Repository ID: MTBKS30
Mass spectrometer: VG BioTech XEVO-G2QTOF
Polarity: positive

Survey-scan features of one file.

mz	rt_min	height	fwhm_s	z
139.041	2.77	3.8e2	10	-
1090.745	2.77	3.6e2	10	-
1117.198	2.77	3.5e2	8	-
157.049	2.77	3.4e2	11	-
1444.355	2.77	3.3e2	6	-
689.164	2.77	2.9e2	7	-
658.156	2.77	2.9e2	6	-
1471.324	2.77	2.8e2	14	-
721.171	2.77	2.5e2	12	-
733.647	2.77	2.4e2	11	-
734.133	2.77	2.2e2	10	-
1469.264	2.77	1.9e2	7	1
456.157	2.77	1.2e2	10	-
559.104	2.79	5.1e2	6	-
175.061	2.79	2.9e2	8	-
321.179	2.79	2.2e2	8	-
806.108	2.79	2.2e2	9	-
537.147	2.79	2.1e2	9	-
315.125	2.80	4.9e2	6	-
325.092	2.80	4.2e2	8	-
519.156	2.80	3.6e2	8	-
382.053	2.80	2.4e2	13	-
139.037	2.80	2.2e2	24	-
727.202	2.80	1.8e2	23	-
327.115	2.82	4.3e2	10	-
318.152	2.82	4.0e2	7	-
469.115	2.82	2.8e2	11	-
346.131	2.82	2.6e2	9	-
155.071	2.82	1.9e2	7	-
129.055	2.82	1.7e2	20	-
375.148	2.82	1.5e2	12	-
153.090	2.82	1.2e2	15	-
726.215	2.84	5.9e2	5	-
110.020	2.84	4.2e2	10	-
307.079	2.84	3.3e2	6	-
747.173	2.84	2.1e2	16	-
339.050	2.84	2.1e2	17	-
89.506	2.84	1.7e2	10	-
689.175	2.88	3.7e2	13	-
313.070	2.88	3.4e2	14	-
